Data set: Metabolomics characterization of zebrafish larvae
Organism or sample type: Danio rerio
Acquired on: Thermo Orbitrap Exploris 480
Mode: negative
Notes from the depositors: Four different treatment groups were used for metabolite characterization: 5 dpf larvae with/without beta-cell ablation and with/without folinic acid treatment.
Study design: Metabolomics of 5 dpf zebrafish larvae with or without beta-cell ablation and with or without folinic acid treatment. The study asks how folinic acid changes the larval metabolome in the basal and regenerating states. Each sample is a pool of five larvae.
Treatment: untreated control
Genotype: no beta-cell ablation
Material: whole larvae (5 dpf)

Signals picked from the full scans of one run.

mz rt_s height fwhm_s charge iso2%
190.036 391 6.8e4 15 - -
377.036 391 6.7e4 12 - -
313.060 392 5.8e5 11 - -
290.945 392 5.5e5 9 1 -
210.983 392 4.0e5 10 1 -
281.095 392 4.0e5 9 - -
226.012 392 2.9e5 10 1 -
125.900 392 1.6e5 17 - -
351.057 392 1.2e5 8 - -
112.988 392 1.1e5 10 - -
244.130 392 9.4e4 8 - -
229.997 392 7.2e4 14 - -
312.076 392 5.5e4 7 - -
142.999 392 5.0e5 10 - -
123.902 392 3.5e5 18 - -
295.049 392 3.3e5 7 - -
367.052 392 6.4e4 10 - -
254.015 393 2.1e5 14 1 -
236.005 393 1.2e5 10 - -
93.009 394 5.1e5 5 - -
177.029 394 1.9e5 9 - -
175.033 394 9.2e4 7 - -
294.064 394 9.0e4 5 - -
133.016 394 3.6e5 6 - -
115.004 394 2.6e5 5 - -
274.950 394 2.5e5 10 1 -
271.106 394 2.3e5 6 - -
376.122 394 2.3e5 8 - -
151.040 394 1.7e5 7 - -
218.030 394 1.6e5 6 - -
160.044 394 1.4e5 6 - -
228.009 394 1.2e5 10 - -
175.015 394 1.1e5 10 - -
209.989 394 1.1e5 9 - -
758.208 394 7.6e4 5 - -
196.048 394 6.8e4 6 - -
301.092 394 6.8e4 5 - -
216.015 394 5.8e4 10 - -
202.066 394 5.8e4 7 - -
323.074 394 5.4e4 5 - -
88.004 395 4.8e5 5 - -
387.113 395 4.4e5 6 1 -
112.986 395 3.7e5 19 - -
217.119 395 1.1e5 9 - -
258.071 395 1.1e5 7 - -
215.073 395 6.3e4 16 - -
328.045 395 6.0e4 31 - -
93.009 396 5.9e5 10 - -
355.162 396 1.8e5 5 1 -
393.031 396 5.5e4 12 - -
210.088 397 3.5e5 9 - -
152.123 397 1.3e5 9 - -
300.077 397 7.6e4 5 - -
281.115 397 5.4e4 7 - -
233.093 398 1.8e5 5 1 -
304.034 398 1.1e5 7 - -
358.119 398 9.0e4 8 - -
83.025 398 8.7e4 43 - -
242.991 398 6.9e4 7 - -
96.020 398 6.5e4 11 - -
273.109 398 4.6e5 6 1 -
139.026 398 3.6e5 12 - -
357.081 398 1.4e5 9 - -
169.995 398 1.1e5 37 - -
819.384 398 9.4e4 6 3 -
188.972 398 8.9e4 22 - -
202.965 398 5.9e4 10 - -
183.029 399 1.0e5 9 - -
810.041 399 7.8e4 6 3 -
179.034 399 6.5e4 10 - -
144.923 399 5.9e4 20 - -
88.004 400 4.2e5 7 - -
299.071 400 1.9e5 7 - -
154.026 400 1.2e5 7 - -
307.067 400 5.6e4 7 - -
344.040 400 1.4e5 7 - -
462.151 400 1.3e5 5 1 -
271.070 400 1.3e5 7 - -
216.114 400 7.7e4 7 - -
214.014 400 5.8e4 7 - -
226.066 400 5.8e4 6 - -
473.165 401 5.8e5 5 1 -
415.123 401 3.8e5 6 1 -
495.147 401 1.7e5 7 1 -
272.056 401 1.6e5 7 - -
285.086 401 1.2e5 5 - -
173.057 401 9.6e4 13 - -
226.115 401 9.2e4 9 - -
225.057 401 8.8e4 5 - -
407.172 401 8.7e4 6 - -
204.080 401 8.4e4 7 - -
441.100 401 8.4e4 8 - -
318.082 401 8.4e4 7 - -
231.077 401 7.6e4 5 - -
294.038 401 6.8e4 10 - -
437.105 401 6.3e4 5 - -
173.004 401 5.8e4 14 - -
234.872 401 5.4e4 14 - -
171.030 402 1.3e5 14 - -
290.020 402 1.2e5 7 - -
304.066 402 1.1e5 7 - -
390.144 402 7.8e4 5 - -
368.162 402 7.8e4 5 - -
135.042 402 6.4e4 7 - -
139.897 402 5.5e4 35 - -
243.068 402 2.7e5 5 - -
174.099 402 2.3e5 7 - -
201.004 402 2.2e5 20 1 -
219.015 402 2.2e5 22 - -
159.066 402 2.1e5 6 - -
121.030 402 2.1e5 6 - -
233.078 402 1.9e5 10 - -
216.999 402 1.7e5 7 - -
237.076 402 1.6e5 8 - -
173.082 402 1.3e5 5 - -
100.934 402 1.2e5 13 - -
419.118 402 1.2e5 7 - -
302.107 402 1.2e5 7 - -
91.004 402 1.1e5 51 - -
187.010 402 7.0e4 20 - -
197.032 402 7.0e4 5 - -
94.981 402 5.8e4 20 - -
241.032 402 5.8e4 6 - -
98.079 402 5.5e4 6 - -
172.070 403 3.3e5 6 - -
195.992 403 2.8e5 5 - -
260.060 403 2.7e5 7 - -
146.046 403 2.3e5 5 - -
232.059 403 2.2e5 7 - -
169.081 403 1.5e5 14 - -
417.139 403 1.4e5 4 - -
386.120 403 1.4e5 5 - -
190.081 403 1.3e5 7 - -
248.060 403 1.1e5 6 - -
152.060 403 1.0e5 5 - -
238.084 403 9.7e4 9 - -
714.192 403 8.4e4 6 - -
423.140 403 7.5e4 5 - -
260.104 403 7.0e4 4 - -
152.002 403 6.8e4 7 - -
274.053 403 6.1e4 7 - -
358.198 403 5.9e4 6 - -
229.059 403 5.5e4 9 - -
223.002 404 1.4e5 29 - -
236.953 404 7.7e4 8 - -
157.014 404 1.2e5 14 - -
246.075 404 1.2e5 8 - -
192.067 404 1.0e5 8 - -
314.019 404 9.8e4 7 - -
351.133 404 7.5e4 6 - -
196.994 404 7.1e4 17 - -
165.068 404 6.7e4 9 - -
343.123 404 5.7e4 3 - -
359.097 404 5.6e4 4 - -
144.030 404 5.3e4 14 - -
147.030 405 3.6e5 10 - -
301.098 405 2.9e5 6 - -
517.205 405 2.1e5 5 1 -
163.025 405 1.7e5 13 - -
215.067 405 7.0e4 5 - -
148.049 405 5.6e4 7 - -
128.035 406 5.1e5 5 - -
116.929 406 3.5e5 26 - -
194.906 406 2.3e5 9 - -
208.935 406 1.1e5 7 - -
320.063 406 5.4e4 5 - -
242.078 406 2.0e5 6 - -
108.029 406 1.8e5 21 - -
317.148 406 1.6e5 5 - -
172.958 406 1.5e5 19 - -
171.066 406 1.5e5 24 - -
305.045 406 1.4e5 10 - -
254.100 406 1.4e5 5 - -
328.188 406 1.1e5 12 - -
241.012 406 7.8e4 7 - -
227.961 406 5.9e4 4 - -
226.075 407 4.9e5 6 - -
88.004 407 4.3e5 9 - -
105.038 407 3.0e5 7 - -
198.075 407 2.9e5 6 - -
269.055 407 2.7e5 4 - -
227.140 407 2.6e5 13 - -
317.073 407 2.3e5 22 - -
242.034 407 1.9e5 5 - -
268.122 407 1.8e5 5 - -
178.053 407 1.8e5 14 - -
137.105 407 1.7e5 7 - -
297.090 407 1.4e5 6 - -
149.028 407 1.2e5 6 - -
165.023 407 1.2e5 62 - -
317.092 407 1.2e5 4 - -
305.081 407 1.1e5 3 - -
224.023 407 1.0e5 5 - -
404.107 407 9.7e4 4 - -
188.056 407 7.4e4 7 - -
247.094 407 6.9e4 5 - -
324.059 407 6.5e4 4 - -
251.041 407 6.4e4 12 - -
132.092 407 6.3e4 7 - -
279.075 407 6.0e4 3 - -
